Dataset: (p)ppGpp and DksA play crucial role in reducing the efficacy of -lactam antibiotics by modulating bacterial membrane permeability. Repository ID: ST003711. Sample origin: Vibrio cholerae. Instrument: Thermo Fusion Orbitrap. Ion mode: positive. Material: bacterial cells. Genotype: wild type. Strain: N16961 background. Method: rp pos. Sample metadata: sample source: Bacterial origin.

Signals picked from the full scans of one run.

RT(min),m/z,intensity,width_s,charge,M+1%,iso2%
0.78,404.026,2.8e4,11,-,-,-
0.78,186.076,1.7e4,7,-,-,-
0.78,117.055,1.3e4,102,-,-,-
0.81,88.039,4.3e4,5,-,-,-
0.81,322.993,4.1e4,70,-,-,-
0.81,127.039,3.3e4,11,-,-,-
0.81,342.130,2.7e4,9,-,-,-
0.81,405.010,2.1e4,12,-,-,-
0.81,176.092,1.6e4,12,-,-,-
0.81,206.102,1.6e4,16,-,-,-
0.81,129.055,1.5e4,60,-,-,-
0.81,138.055,1.4e4,9,-,-,-
0.81,93.055,1.3e4,21,-,-,-
0.81,143.082,1.2e4,33,-,-,-
0.81,593.158,1.2e4,14,-,-,-
0.84,145.050,3.7e4,12,-,-,-
0.84,276.119,3.6e4,7,-,-,-
0.84,97.029,2.5e4,14,-,-,-
0.84,690.214,2.4e4,7,-,-,-
0.84,429.089,2.1e4,224,-,-,-
0.84,114.055,1.9e4,561,-,-,-
0.84,129.102,1.7e4,16,-,-,-
0.84,158.081,1.6e4,26,-,-,-
0.84,163.060,1.6e4,14,-,-,-
0.84,132.115,1.6e4,9,-,-,-
0.84,173.092,1.6e4,12,-,-,-
0.84,129.066,1.5e4,25,-,-,-
0.84,143.034,1.0e4,7,-,-,-
0.84,206.066,1.0e4,12,-,-,-
0.87,403.128,2.8e4,56,-,-,-
0.90,237.079,2.1e4,42,-,-,-
0.90,217.032,9.3e3,7,-,-,-
0.90,393.083,7.7e3,23,-,-,-
0.93,118.979,1.1e4,33,-,-,-
0.95,233.946,4.4e4,9,-,-,-
0.95,293.008,2.5e4,7,-,-,-
0.95,204.992,2.2e4,9,-,-,-
0.95,178.993,1.6e4,7,-,-,-
0.95,203.004,1.6e4,9,-,-,-
0.95,224.925,1.3e4,7,-,-,-
0.95,153.054,8.0e3,18,-,-,-
0.95,173.080,7.6e3,35,-,-,-
0.95,259.190,6.6e3,9,-,-,-
0.98,189.073,2.6e4,16,-,-,-
0.98,374.103,1.0e4,26,-,-,-
1.01,292.103,4.6e4,18,-,-,-
1.01,174.087,3.8e4,16,-,-,-
1.01,341.003,2.8e4,86,-,-,-
1.01,215.016,1.0e4,9,-,-,-
1.01,305.269,6.2e3,16,-,-,-
1.04,672.106,4.3e4,9,-,-,-
1.04,179.017,3.7e4,9,-,-,-
1.04,178.946,3.4e4,11,-,-,-
1.04,80.021,2.1e4,9,-,-,-
1.04,180.984,1.4e4,7,-,-,-
1.04,694.089,1.1e4,11,-,-,-
1.07,162.974,4.0e4,9,-,-,-
1.07,102.999,2.6e4,9,-,-,-
1.07,223.944,1.8e4,7,-,-,-
1.07,436.087,9.9e3,18,-,-,-
1.07,84.081,8.5e3,12,-,-,-
1.10,233.157,1.0e4,7,-,-,-
1.13,308.064,3.1e4,21,-,-,-
1.13,499.120,1.8e4,7,-,-,-
1.13,190.013,1.7e4,7,-,-,-
1.13,418.034,1.5e4,18,-,-,-
1.13,205.988,1.1e4,56,-,-,-
1.13,243.560,9.7e3,7,-,-,-
1.13,436.959,8.0e3,16,-,-,-
1.16,244.093,3.7e4,14,-,-,-
1.16,484.117,2.8e4,11,-,-,-
1.16,446.987,2.3e4,21,-,-,-
1.16,246.954,2.2e4,12,-,-,-
1.16,173.961,1.9e4,14,-,-,-
1.16,386.026,9.2e3,16,-,-,-
1.16,401.990,7.6e3,7,-,-,-
1.19,169.011,3.2e4,12,-,-,-
1.19,211.069,3.0e4,9,-,-,-
1.19,189.087,2.9e4,9,-,-,-
1.19,249.019,2.6e4,14,-,-,-
1.19,230.981,2.1e4,14,-,-,-
1.19,330.997,1.9e4,9,-,-,-
1.19,437.966,1.8e4,18,-,-,-
1.19,202.986,1.7e4,16,-,-,-
1.19,175.108,1.5e4,7,-,-,-
1.19,532.039,1.5e4,11,-,-,-
1.19,717.115,1.4e4,16,-,-,-
1.19,190.993,1.4e4,14,-,-,-
1.19,232.974,1.4e4,12,-,-,-
1.19,192.159,1.2e4,11,-,-,-
1.19,248.992,8.8e3,9,-,-,-
1.22,234.097,3.5e4,39,-,-,-
1.22,261.037,3.5e4,9,-,-,-
1.22,205.071,2.8e4,9,-,-,-
1.22,74.024,1.9e4,7,-,-,-
1.22,187.060,1.9e4,9,-,-,-
1.22,547.003,8.5e3,7,-,-,-
1.22,174.128,8.2e3,30,-,-,-
1.25,711.128,3.3e4,9,-,-,-
1.25,320.316,2.3e4,62,-,-,-
